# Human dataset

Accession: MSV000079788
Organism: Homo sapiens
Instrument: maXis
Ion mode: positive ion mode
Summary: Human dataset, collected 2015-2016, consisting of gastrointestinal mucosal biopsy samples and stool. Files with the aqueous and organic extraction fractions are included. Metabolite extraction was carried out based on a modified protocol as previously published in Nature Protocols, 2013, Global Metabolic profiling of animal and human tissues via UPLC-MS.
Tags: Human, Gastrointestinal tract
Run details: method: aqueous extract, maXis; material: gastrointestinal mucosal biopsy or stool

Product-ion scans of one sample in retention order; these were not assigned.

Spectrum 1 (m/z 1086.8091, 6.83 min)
(120.0813,100)
(259.1071,80)
(889.0363,73)
(1047.5948,67)
(129.1012,59)
(997.0719,55)
(277.1168,53)
(1047.0874,53)
(216.0986,49)
(890.0270,49)
(716.4330,47)
(996.5719,47)
(824.5141,47)
(1048.0880,46)
(823.5097,45)
(716.9485,44)
(772.9976,43)
(773.4868,43)
(939.5404,41)
(630.4139,41)
(997.5645,38)
(711.3456,37)

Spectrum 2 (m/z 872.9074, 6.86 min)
(129.1018,100)
(136.0753,59)
(110.0700,52)
(130.0642,43)
(159.0908,37)
(813.1002,34)
(500.2328,31)
(160.0952,29)
(812.7806,28)
(120.0800,28)
(813.4399,28)
(185.0900,26)
(156.0769,25)
(226.1555,25)
(272.1216,25)
(812.4251,24)
(252.1330,24)
(201.0891,23)
(183.1490,23)
(213.0833,20)
(167.0817,19)
(260.1413,19)

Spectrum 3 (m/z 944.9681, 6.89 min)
(129.1012,100)
(120.0799,84)
(824.0154,44)
(823.5090,40)
(716.4390,39)
(187.0712,36)
(259.1011,34)
(188.1028,30)
(205.0981,29)
(630.4043,29)
(173.1262,29)
(216.0965,29)
(698.7306,29)
(215.1404,28)
(187.1442,27)
(226.1132,26)
(228.1333,26)
(287.1029,26)
(102.0509,25)
(716.9489,25)
(889.0316,24)
(235.0956,23)

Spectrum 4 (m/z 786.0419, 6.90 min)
(120.0799,100)
(129.1016,45)
(216.0975,39)
(215.1396,33)
(136.0729,28)
(716.4447,25)
(226.1200,25)
(187.0684,24)
(231.1087,24)
(259.1072,22)
(260.1139,21)
(716.9417,20)
(524.8352,20)
(630.9175,20)
(198.0878,19)
(159.0770,19)
(356.1400,19)
(344.0842,19)
(187.1453,18)
(717.4309,18)
(348.1541,18)
(243.1428,18)

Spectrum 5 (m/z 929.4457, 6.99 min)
(129.1010,100)
(110.0728,85)
(120.0803,81)
(136.0748,67)
(159.0910,64)
(812.4417,51)
(185.0913,46)
(223.1003,41)
(130.0671,41)
(813.1245,40)
(270.1816,38)
(812.7680,38)
(282.1909,34)
(230.1529,31)
(813.0789,30)
(710.5295,28)
(201.0864,28)
(869.1249,28)
(268.1316,27)
(230.0702,27)
(214.0834,26)
(313.1938,26)

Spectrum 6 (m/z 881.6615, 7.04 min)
(120.0819,100)
(129.1025,62)
(259.1092,59)
(716.4339,37)
(186.1233,35)
(201.1235,34)
(216.0977,32)
(199.0715,32)
(299.1341,30)
(121.0818,30)
(136.0756,30)
(240.1342,29)
(286.1396,29)
(823.4952,28)
(716.9379,27)
(356.1412,27)
(187.1432,26)
(217.0936,26)
(823.9968,26)
(227.1038,26)
(173.1225,25)
(215.1380,24)

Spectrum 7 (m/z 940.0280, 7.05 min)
(120.0796,100)
(129.1023,82)
(216.0977,56)
(716.9396,41)
(716.4433,37)
(823.5169,36)
(201.1203,33)
(286.1367,33)
(277.1183,31)
(136.0771,27)
(824.0195,26)
(259.1051,26)
(130.0499,25)
(258.1441,24)
(215.1391,24)
(630.4188,24)
(717.4459,21)
(387.1852,20)
(889.5105,20)
(198.0902,20)
(528.2706,19)
(698.7300,19)

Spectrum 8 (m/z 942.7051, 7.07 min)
(120.0797,100)
(129.1026,88)
(216.0962,78)
(716.9388,61)
(823.5114,60)
(716.4381,55)
(889.5250,42)
(242.1505,41)
(356.1387,38)
(630.9039,37)
(187.1418,37)
(630.4186,36)
(469.2270,35)
(173.1302,34)
(824.0083,31)
(187.0693,31)
(299.1346,31)
(226.1224,30)
(824.4999,30)
(430.2340,30)
(502.1853,29)
(626.7112,29)

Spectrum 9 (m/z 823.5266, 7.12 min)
(129.1015,100)
(136.0760,67)
(120.0801,49)
(159.0906,47)
(110.0706,39)
(812.4302,39)
(243.1094,24)
(302.1124,24)
(217.0827,23)
(183.1496,23)
(813.0966,20)
(130.0633,20)
(609.5802,20)
(171.1107,19)
(141.1002,19)
(249.1606,19)
(256.1326,19)
(185.0886,19)
(187.0714,19)
(226.1550,19)
(213.0888,18)
(812.7598,18)

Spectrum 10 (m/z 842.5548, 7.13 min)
(129.1022,100)
(120.0794,38)
(610.0856,32)
(101.0691,30)
(213.0804,29)
(644.3456,29)
(110.0708,29)
(316.1438,28)
(511.2400,28)
(136.0744,27)
(160.0957,27)
(130.0678,27)
(722.9675,27)
(650.8422,27)
(186.1237,26)
(211.1268,26)
(256.1217,25)
(159.0898,25)
(631.8466,25)
(186.0902,25)
(283.1380,25)
(723.9077,25)

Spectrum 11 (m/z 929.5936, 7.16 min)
(129.1023,100)
(110.0691,64)
(812.7690,48)
(159.0912,47)
(237.1217,46)
(120.0808,42)
(813.0927,41)
(187.1048,40)
(167.0803,38)
(185.0927,35)
(136.0776,34)
(272.1189,33)
(312.1517,33)
(500.2287,32)
(155.0814,30)
(141.0722,29)
(413.1727,29)
(747.3354,28)
(313.1534,27)
(454.2458,27)
(568.2580,27)
(263.1038,27)

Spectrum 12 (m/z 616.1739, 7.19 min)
(616.1728,100)
(557.1621,33)
(558.1602,14)
(614.1855,9)
(102.0651,6)
(498.1561,5)
(125.0355,5)
(540.0021,5)
(220.1171,5)
(251.8145,4)
(530.4153,4)
(110.0719,4)
(166.0915,4)
(380.1513,4)
(124.0832,4)
(233.0698,4)
(592.2798,4)
(421.9541,4)
(143.0892,4)
(479.8072,4)
(408.9453,4)
(135.0399,4)

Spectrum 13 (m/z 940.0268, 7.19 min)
(120.0798,100)
(129.1011,65)
(824.0062,50)
(216.0985,50)
(716.4336,46)
(716.9577,40)
(356.1428,38)
(259.1087,37)
(286.1367,34)
(187.0693,33)
(317.1418,32)
(129.0643,30)
(242.1472,29)
(403.1544,29)
(874.8672,29)
(773.4749,29)
(823.4995,29)
(217.1000,28)
(244.0885,28)
(716.9252,28)
(824.5121,25)
(297.1552,25)

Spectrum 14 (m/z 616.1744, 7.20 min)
(616.1730,100)
(557.1625,45)
(558.1644,19)
(614.1707,11)
(498.1484,5)
(559.1699,4)
(166.0919,3)
(556.0510,3)
(499.1567,3)
(191.9659,3)
(133.0855,3)
(398.3575,3)
(137.0480,3)
(540.0150,3)
(136.0595,3)
(391.4641,2)
(353.3992,2)
(555.1631,2)
(210.1172,2)
(419.9289,2)
(465.7652,2)
(117.0703,2)

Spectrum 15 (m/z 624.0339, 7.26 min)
(622.0286,100)
(540.0050,11)
(477.9887,5)

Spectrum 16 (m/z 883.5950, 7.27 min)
(120.0796,100)
(129.1019,65)
(159.0904,43)
(173.1270,33)
(387.1890,30)
(187.0756,30)
(516.3129,30)
(436.2216,29)
(213.0889,29)
(141.1017,27)
(136.0736,27)
(216.0989,26)
(244.0897,25)
(327.1322,24)
(199.1789,23)
(716.4482,23)
(242.1482,21)
(698.7719,21)
(130.1052,21)
(574.3745,21)
(231.1071,21)
(391.2118,21)

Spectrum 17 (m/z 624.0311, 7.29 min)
(622.0284,100)
(540.0036,14)
(477.9864,6)
(393.9684,4)
(475.9918,4)

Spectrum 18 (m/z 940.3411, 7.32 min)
(120.0803,100)
(129.1035,67)
(889.5323,49)
(773.9969,46)
(216.0960,44)
(136.0736,43)
(259.1070,40)
(356.1356,37)
(185.0932,36)
(201.1227,36)
(889.0361,36)
(716.9319,34)
(677.3586,33)
(772.9845,32)
(197.1653,31)
(215.1402,31)
(227.1226,30)
(277.1168,30)
(716.4316,30)
(768.1065,30)
(840.4120,29)
(717.4421,29)

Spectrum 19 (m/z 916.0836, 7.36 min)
(129.1025,100)
(120.0794,82)
(159.0910,60)
(136.0728,57)
(213.0867,42)
(381.1689,28)
(110.0705,27)
(861.4158,26)
(893.9875,26)
(460.2397,26)
(734.2795,26)
(213.1263,26)
(169.1360,25)
(185.1651,25)
(215.1447,24)
(736.8867,23)
(103.0547,23)
(810.4317,23)
(383.2426,22)
(357.1861,22)
(227.0631,21)
(384.2123,21)

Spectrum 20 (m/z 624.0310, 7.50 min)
(622.0290,100)
(540.0066,12)
(477.9891,5)
(558.0145,5)

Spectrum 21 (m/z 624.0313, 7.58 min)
(622.0289,100)
(540.0052,13)
(477.9883,5)
(558.0139,4)

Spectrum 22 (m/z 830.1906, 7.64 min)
(129.1017,100)
(136.0751,62)
(120.0815,43)
(226.1185,29)
(159.0902,29)
(528.2855,26)
(110.0727,25)
(217.0834,25)
(355.1623,24)
(130.0608,24)
(356.1530,24)
(436.2162,23)
(205.0998,23)
(413.2268,23)
(287.1721,23)
(716.9366,23)
(549.3349,22)
(630.9283,22)
(320.1192,22)
(374.1634,22)
(719.7911,22)
(227.1078,21)

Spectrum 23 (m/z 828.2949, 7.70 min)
(129.1022,100)
(120.0828,77)
(159.0890,47)
(226.1170,45)
(136.0730,44)
(244.1250,38)
(244.0874,36)
(187.0731,32)
(215.1399,31)
(121.0845,30)
(199.0719,29)
(101.0710,28)
(141.1035,28)
(509.2184,28)
(346.1393,27)
(347.1351,27)
(687.3590,27)
(722.3934,27)
(207.1084,26)
(201.1214,26)
(656.9137,25)
(258.1425,25)

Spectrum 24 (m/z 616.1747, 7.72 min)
(616.1744,100)
(557.1628,32)
(558.1714,27)
(614.1758,18)
(189.0843,12)
(498.1780,11)
(420.4267,11)
(447.2605,10)
(404.3542,10)
(364.8949,9)
(375.4168,9)
(183.0630,9)
(419.3623,8)
(195.0945,8)
(267.1855,8)
(307.1674,8)
(136.9198,8)
(165.0950,8)
(312.0173,8)
(99.9967,8)
(464.7051,8)
(110.0720,8)

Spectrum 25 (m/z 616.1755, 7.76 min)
(616.1750,100)
(557.1635,26)
(558.1625,17)
(144.0765,10)
(559.1740,7)
(380.0583,7)
(514.9594,7)
(605.8265,6)
(455.3653,6)
(172.0846,6)
(110.0761,6)
(338.8990,6)
(474.8504,6)
(134.0957,6)
(385.7597,6)
(556.1983,6)
(124.0781,5)
(307.1848,5)
(426.9853,5)
(447.2351,5)
(603.2917,5)
(353.0551,5)

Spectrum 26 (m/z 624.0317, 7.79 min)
(622.0289,100)
(540.0047,16)
(558.0162,6)
(477.9902,6)
(475.9946,4)

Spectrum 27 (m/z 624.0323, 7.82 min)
(622.0284,100)
(540.0046,13)
(477.9886,5)
(558.0166,5)
(455.9844,4)

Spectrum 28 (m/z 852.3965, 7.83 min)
(437.1910,100)
(120.0789,42)
(438.1898,32)
(129.1014,31)
(110.0717,17)
(136.0787,17)
(240.1326,16)
(233.1675,15)
(622.0240,13)
(213.1558,12)
(159.0926,10)
(284.1930,10)
(439.1902,10)
(249.1842,10)
(221.1272,10)
(528.3035,10)
(525.2944,9)
(201.1198,9)
(199.0709,9)
(223.0169,9)
(543.9675,9)
(455.3018,9)

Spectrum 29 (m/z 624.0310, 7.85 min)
(622.0289,100)
(540.0049,14)
(477.9882,6)
(558.0164,5)
(475.9942,5)

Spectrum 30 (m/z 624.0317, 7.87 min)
(622.0280,100)
(540.0045,13)
(477.9891,5)
(558.0168,5)

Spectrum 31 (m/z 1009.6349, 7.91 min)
(129.1019,100)
(136.0740,79)
(120.0802,75)
(244.0922,74)
(794.4001,71)
(907.4877,66)
(315.1250,62)
(119.0498,53)
(326.1681,53)
(157.1300,52)
(183.1495,51)
(110.0689,51)
(314.1202,51)
(454.2289,50)
(242.1466,49)
(293.1119,44)
(284.1982,43)
(795.4056,40)
(353.1776,40)
(478.1877,39)
(824.0088,38)
(364.1790,37)

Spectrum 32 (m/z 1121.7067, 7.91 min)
(326.1684,100)
(129.1015,98)
(907.4872,80)
(315.1253,74)
(120.0807,73)
(1020.5720,67)
(136.0756,64)
(794.3960,64)
(908.4834,54)
(631.3502,52)
(454.2267,51)
(217.0602,50)
(244.0933,46)
(429.1740,44)
(204.1313,42)
(157.1365,37)
(741.3172,36)
(173.0735,35)
(426.2731,35)
(184.0768,34)
(317.2169,34)
(638.3447,34)

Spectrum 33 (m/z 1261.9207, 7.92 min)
(326.1705,100)
(794.4000,50)
(129.1057,46)
(1020.5709,45)
(454.2341,41)
(204.1351,40)
(1091.5996,36)
(795.4089,35)
(120.0792,34)
(741.3218,33)
(907.4929,33)
(242.1486,31)
(631.3338,30)
(221.1293,29)
(205.1333,28)
(136.0711,27)
(353.1823,27)
(183.1495,27)
(317.2155,27)
(1021.5892,27)
(525.2686,26)
(742.3351,26)

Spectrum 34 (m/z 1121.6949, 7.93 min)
(326.1702,100)
(136.0750,74)
(129.1018,68)
(1091.6147,67)
(315.1253,64)
(794.4039,64)
(907.4869,58)
(217.0618,54)
(204.1309,53)
(517.3027,46)
(591.2692,41)
(327.1754,41)
(120.0797,41)
(1020.5634,40)
(114.0527,39)
(280.1266,38)
(795.4031,38)
(165.0976,36)
(341.2159,35)
(242.1843,34)
(1092.6296,34)
(631.3351,31)

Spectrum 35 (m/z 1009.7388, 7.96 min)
(326.1703,100)
(120.0791,82)
(129.1006,79)
(315.1287,76)
(136.0750,65)
(794.3959,61)
(284.1964,49)
(907.4859,45)
(183.1484,40)
(242.1490,39)
(517.2953,35)
(716.4595,35)
(632.3359,34)
(204.1319,31)
(796.4091,30)
(908.4713,30)
(216.1015,29)
(557.2289,29)
(185.1267,28)
(428.2110,28)
(344.2003,27)
(314.1512,27)

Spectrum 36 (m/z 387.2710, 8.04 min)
(387.2703,100)
(349.9655,17)
(157.1005,14)
(289.2193,13)
(113.0654,12)
(238.8630,12)
(278.0948,12)
(144.9977,12)
(237.9564,12)
(126.9634,11)
(154.1288,11)
(101.9485,11)
(186.9528,11)
(237.0332,11)
(247.9885,11)
(123.1222,11)
(186.0260,11)
(269.9576,11)
(162.9233,10)
(247.0773,10)
(316.9688,10)
(300.1411,10)

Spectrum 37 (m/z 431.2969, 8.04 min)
(431.2948,100)
(233.8604,11)
(245.9306,11)
(136.9919,11)
(305.9720,10)
(277.8593,10)
(134.0657,9)
(229.9326,9)
(268.9677,9)
(302.9334,9)
(251.8837,9)
(268.9938,9)
(284.2854,9)
(140.9853,8)
(178.0249,8)
(221.9989,8)
(242.8783,8)
(306.0381,8)
(306.8255,8)
(146.0108,8)
(288.8741,8)
(120.0892,8)

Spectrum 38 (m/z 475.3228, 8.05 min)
(475.3219,100)
(229.1155,7)
(381.4562,6)
(120.0936,6)
(362.3520,6)
(184.0822,6)
(327.8823,6)
(404.6662,6)
(288.0494,6)
(370.9453,6)
(124.0116,5)
(138.0352,5)
(336.8695,5)
(209.0511,5)
(138.9955,5)
(397.9404,5)
(286.0196,5)
(391.9997,5)
(401.1468,5)
(407.4976,5)
(213.8843,5)
(313.2100,5)

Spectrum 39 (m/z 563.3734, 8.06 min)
(563.3745,100)
(407.1925,7)
(139.0355,5)
(251.0853,5)
(407.0881,5)
(102.0651,4)
(233.0728,4)
(345.1977,4)
(301.3665,4)
(319.9910,4)
(342.9016,4)
(327.9725,4)
(479.2407,4)
(510.9342,4)
(116.0754,4)
(370.9109,4)
(229.9297,4)
(282.2657,4)
(289.9306,4)
(365.8649,4)
(371.9005,4)
(488.8076,4)

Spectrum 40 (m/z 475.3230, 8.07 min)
(475.3236,100)
(313.2031,11)
(316.9087,9)
(473.3311,9)
(292.9987,9)
(141.0043,9)
(422.4902,8)
(353.8521,8)
(363.8957,8)
(336.3000,8)
(277.8494,8)
(349.0317,8)
(230.9478,8)
(372.0421,8)
(391.0508,8)
(436.9912,7)
(262.9053,7)
(313.2665,7)
(337.2825,7)
(275.0269,7)
(196.9502,7)
(221.8626,7)

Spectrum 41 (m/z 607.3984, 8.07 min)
(607.3991,100)
(190.9305,6)
(124.0737,6)
(473.8404,6)
(436.9954,5)
(471.1280,5)
(524.4689,5)
(549.2857,5)
(394.0001,5)
(454.9067,5)
(340.1542,5)
(467.3773,5)
(227.0297,4)
(214.9772,4)
(281.9615,4)
(351.0909,4)
(410.9561,4)
(564.9610,4)
(129.1276,4)
(581.8693,4)
(424.9028,4)
(427.7258,4)

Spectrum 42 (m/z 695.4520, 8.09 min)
(695.4491,100)
(129.0994,15)
(133.0814,14)
(623.0286,12)
(675.3851,9)
(521.2928,8)
(126.0457,8)
(496.2325,8)
(267.1238,8)
(435.9936,8)
(567.7985,8)
(210.9057,8)
(201.1424,7)
(513.4343,7)
(481.2604,7)
(549.9160,7)
(655.3644,7)
(443.3633,7)
(502.3650,7)
(632.7280,7)
(645.8160,7)
(382.2149,7)

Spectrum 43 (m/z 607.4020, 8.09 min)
(607.4008,100)
(542.4973,9)
(137.0643,8)
(261.0726,8)
(499.0073,8)
(300.8797,8)
(316.1795,8)
(409.1711,8)
(483.9010,8)
(120.0784,7)
(215.1408,7)
(457.8918,7)
(367.6642,7)
(503.9096,7)
(553.0240,7)
(345.2386,7)
(172.0665,7)
(549.9907,7)
(251.1454,7)
(166.0631,7)
(312.8653,7)
(469.5400,7)

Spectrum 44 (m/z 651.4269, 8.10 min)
(651.4269,100)
(437.1996,9)
(622.0293,8)
(431.4799,8)
(256.0642,8)
(227.0809,8)
(531.9845,8)
(365.0053,7)
(541.0010,7)
(643.3502,7)
(491.9900,7)
(565.9505,7)
(402.2002,7)
(454.3597,7)
(354.1744,7)
(646.3522,7)
(463.0036,6)
(556.3097,6)
(115.9598,6)
(311.1428,6)
(357.1696,6)
(588.0212,6)

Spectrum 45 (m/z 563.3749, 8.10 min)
(563.3756,100)
(133.0837,11)
(214.9307,8)
(420.9780,8)
(97.9829,8)
(459.9596,7)
(348.9647,7)
(408.9859,7)
(177.1181,7)
(290.9008,7)
(334.8639,7)
(340.8448,7)
(375.8528,7)
(136.0921,7)
(196.0855,7)
(136.9735,7)
(356.9214,7)
(377.2769,7)
(468.2127,7)
(215.8654,6)
(365.2069,6)
(144.0671,6)

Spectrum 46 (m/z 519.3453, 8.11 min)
(519.3486,100)
(184.0700,62)
(158.9320,19)
(306.9932,15)
(354.0021,15)
(363.9832,13)
(367.0653,12)
(382.0943,11)
(339.8828,11)
(292.8116,11)
(401.1432,11)
(499.7990,11)
(367.3971,10)
(327.7998,10)
(486.8212,10)
(397.2583,9)
(187.0102,9)
(146.0879,9)
(186.9394,9)
(311.2586,9)
(233.0762,9)
(395.1389,9)

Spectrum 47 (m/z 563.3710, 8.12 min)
(563.3726,100)
(146.0643,12)
(386.7729,12)
(359.2676,10)
(305.8957,10)
(419.2198,10)
(534.1763,10)
(144.0766,10)
(301.1455,10)
(480.9023,10)
(330.6923,9)
(416.8594,9)
(354.0994,9)
(460.4420,9)
(292.9750,9)
(421.1372,9)
(453.8337,9)
(468.2299,9)
(204.7687,9)
(227.0658,9)
(367.1873,9)
(453.5115,9)

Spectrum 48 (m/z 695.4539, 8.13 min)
(695.4560,100)
(129.1042,19)
(243.1051,18)
(529.0690,17)
(397.2186,17)
(524.1366,16)
(444.7388,16)
(519.2863,16)
(330.1352,15)
(547.3939,15)
(672.9778,15)
(671.3207,15)
(316.9016,15)
(390.2210,15)
(492.1489,15)
(650.9799,15)
(599.9579,15)
(284.1381,15)
(542.9655,15)
(597.9318,14)
(473.1998,14)
(530.7411,14)

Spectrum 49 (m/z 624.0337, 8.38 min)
(622.0289,100)
(540.0051,14)
(477.9902,5)
(558.0169,4)

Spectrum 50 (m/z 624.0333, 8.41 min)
(622.0286,100)
(540.0044,14)
(477.9888,6)
(558.0180,4)

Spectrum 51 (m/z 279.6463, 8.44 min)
(184.0735,100)
(162.9456,80)
(136.9309,67)
(192.9566,56)
(104.1063,49)
(112.9919,43)
(180.9588,39)
(166.0595,30)
(154.9435,27)
(124.9995,25)
(198.9680,23)
(118.9226,18)
(228.9740,18)
(172.9543,17)
(210.9653,17)
(224.1151,16)
(211.9474,13)
(197.9654,13)
(149.0335,13)
(185.0731,12)
(119.9301,12)
(224.1350,12)

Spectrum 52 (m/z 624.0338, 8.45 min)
(622.0283,100)
(540.0054,13)
(477.9872,5)
(558.0142,4)

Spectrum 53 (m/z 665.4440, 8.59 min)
(665.4414,100)
(622.0242,38)
(184.0727,8)
(321.0997,6)
(271.1035,6)
(623.0382,6)
(486.2240,6)
(158.0175,5)
(156.0771,5)
(433.1557,5)
(519.2045,5)
(653.3075,5)
(116.9670,5)
(461.7667,5)
(101.0743,5)
(102.0691,5)
(316.9776,5)
(336.1287,5)
(475.7444,5)
(605.1803,5)
(504.1194,5)
(534.9860,5)

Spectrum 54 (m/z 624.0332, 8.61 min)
(622.0287,100)
(540.0042,13)
(477.9902,5)
(558.0159,4)

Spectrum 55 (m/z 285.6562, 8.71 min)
(184.0723,100)
(136.9307,89)
(162.9448,64)
(104.1071,55)
(210.9659,40)
(154.9418,35)
(163.9520,30)
(118.9197,29)
(228.9808,29)
(125.0007,28)
(112.9906,26)
(192.9523,24)
(158.0408,22)
(180.9563,20)
(139.0322,20)
(254.9963,17)
(252.9462,16)
(130.9990,16)
(236.9823,15)
(130.0338,15)
(135.9267,15)
(247.1275,14)

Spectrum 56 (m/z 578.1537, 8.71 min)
(104.1064,100)
(268.1491,51)
(158.0382,49)
(184.0718,49)
(449.1919,44)
(459.2461,43)
(534.2788,43)
(181.0222,40)
(124.9999,38)
(296.0579,36)
(313.2016,34)
(478.2571,32)
(236.9853,32)
(439.1906,32)
(128.8293,31)
(437.2054,30)
(180.9552,29)
(432.7828,29)
(419.1835,28)
(210.9681,28)
(422.0148,28)
(483.2355,28)

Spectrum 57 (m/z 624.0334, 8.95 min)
(622.0285,100)
(540.0063,13)
(477.9868,5)
(558.0168,5)

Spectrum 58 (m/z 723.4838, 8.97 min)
(723.4810,100)
(184.0744,6)
(104.1068,6)
(717.3212,4)
(615.2143,4)
(511.9832,4)
(642.5982,4)
(242.1193,4)
(370.0875,4)
(581.3513,4)
(575.7171,4)
(129.1277,4)
(633.1335,4)
(438.7740,4)
(519.7762,4)
(168.1109,4)
(329.1488,4)
(372.1848,4)
(389.3802,4)
(464.5380,4)
(528.3552,4)
(260.9857,3)

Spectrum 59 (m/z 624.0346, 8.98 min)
(622.0291,100)
(540.0043,13)
(477.9885,5)
(558.0141,4)

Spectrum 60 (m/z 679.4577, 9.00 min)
(679.4565,100)
(110.0699,5)
(622.0179,4)
(394.2057,3)
(137.0481,3)
(623.0212,3)
(225.0131,3)
(210.9982,3)
(500.5153,3)
(547.2960,3)
(582.0135,3)
(677.1445,3)
(133.0882,3)
(279.1448,3)
(632.6076,3)
(180.9526,3)
(496.7334,3)
(510.3497,3)
(516.9803,3)
(554.9724,3)
(391.1768,3)
(419.8393,3)
